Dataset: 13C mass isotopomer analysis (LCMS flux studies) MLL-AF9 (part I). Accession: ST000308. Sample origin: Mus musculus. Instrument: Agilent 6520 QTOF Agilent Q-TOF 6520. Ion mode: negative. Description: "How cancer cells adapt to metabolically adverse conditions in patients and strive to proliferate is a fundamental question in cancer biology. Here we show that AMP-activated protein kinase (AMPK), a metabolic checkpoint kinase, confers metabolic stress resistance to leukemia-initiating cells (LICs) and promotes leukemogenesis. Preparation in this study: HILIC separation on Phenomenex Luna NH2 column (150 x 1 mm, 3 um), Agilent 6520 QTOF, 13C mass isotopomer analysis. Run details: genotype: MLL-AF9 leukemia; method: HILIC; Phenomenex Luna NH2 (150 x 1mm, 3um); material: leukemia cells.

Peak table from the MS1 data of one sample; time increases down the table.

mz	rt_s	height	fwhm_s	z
221.841	1619	1.3e3	28	-
293.176	1621	3.1e3	14	-
517.273	1621	1.9e3	8	-
644.961	1621	1.3e3	6	-
249.159	1623	4.0e3	13	-
529.289	1623	2.1e3	9	-
210.931	1623	1.8e3	35	-
255.821	1623	1.6e3	18	-
289.093	1623	1.5e3	8	-
461.265	1623	1.2e3	6	-
281.247	1624	5.6e3	11	1
236.172	1624	1.7e3	6	-
694.955	1624	1.5e3	8	-
474.232	1624	1.3e3	22	-
483.130	1624	1.2e3	4	-
423.051	1625	4.0e3	10	-
463.035	1625	2.6e3	11	-
517.266	1625	2.3e3	27	-
499.278	1625	1.7e3	18	-
488.268	1625	1.6e3	17	-
199.804	1625	1.5e3	34	-
361.111	1625	1.5e3	6	-
329.093	1625	1.4e3	22	-
191.055	1625	1.2e3	11	-
347.106	1626	4.5e3	7	1
269.247	1626	2.8e3	10	-
312.906	1626	2.1e3	24	1
479.175	1626	1.8e3	19	-
424.048	1626	1.6e3	13	-
497.284	1626	1.4e3	16	-
421.080	1626	1.3e3	12	-
331.101	1627	1.7e3	32	-
307.192	1627	1.5e3	11	-
460.231	1627	1.4e3	26	-
415.178	1627	1.3e3	40	-
174.058	1627	1.2e3	107	-
504.264	1627	1.2e3	11	-
260.917	1627	1.2e3	24	-
271.155	1628	2.7e3	25	-
502.257	1628	1.6e3	28	-
326.033	1628	1.5e3	20	-
527.282	1628	1.3e3	6	-
474.236	1628	1.3e3	18	-
458.220	1629	1.6e3	44	-
497.279	1629	1.5e3	13	-
276.930	1629	1.3e3	18	-
289.061	1630	2.3e3	11	-
330.917	1630	2.2e3	26	-
249.974	1630	1.6e3	41	-
446.225	1630	1.3e3	9	-
529.285	1631	2.0e3	25	-
336.899	1631	1.3e3	28	-
516.276	1631	1.2e3	14	-
663.341	1632	1.6e3	34	-
389.122	1632	1.2e3	10	-
597.093	1633	3.4e3	9	-
513.068	1633	2.2e3	11	1
371.085	1633	1.6e3	13	-
236.175	1633	1.4e3	10	-
488.273	1633	1.3e3	15	-
241.215	1633	1.2e3	126	-
501.096	1634	2.9e3	9	-
587.107	1634	1.4e3	31	-
141.016	1634	1.4e3	43	-
503.029	1635	1.6e3	8	-
527.276	1635	1.5e3	7	-
469.133	1635	1.5e3	10	-
483.134	1636	3.4e3	22	1
387.061	1637	4.1e3	8	-
537.048	1637	1.7e3	8	-
176.044	1637	1.5e3	63	-
458.229	1637	1.5e3	10	-
358.156	1637	1.2e3	30	-
597.101	1638	3.9e3	5	-
651.204	1638	1.4e3	11	-
649.209	1639	2.1e3	16	-
537.040	1639	1.8e3	14	-
255.820	1639	1.3e3	18	-
931.489	1639	1.2e3	9	2
978.514	1639	1.2e3	18	-
547.094	1640	5.0e3	12	1
345.084	1640	2.7e3	6	-
197.808	1640	2.3e3	7	-
388.131	1640	1.5e3	31	-
663.454	1640	1.5e3	33	-
1140.074	1642	2.2e3	15	2
569.096	1642	2.1e3	26	-
784.511	1642	2.0e3	19	1
493.101	1642	1.7e3	10	-
966.003	1642	1.5e3	20	2
371.086	1642	1.4e3	14	-
525.128	1643	3.7e3	26	-
343.084	1643	3.4e3	11	1
772.513	1643	3.1e3	19	1
289.059	1643	2.4e3	9	-
598.106	1643	1.8e3	5	-
889.496	1643	1.7e3	11	-
645.448	1644	3.8e3	42	1
619.432	1645	2.8e3	34	1
657.082	1645	2.1e3	4	-
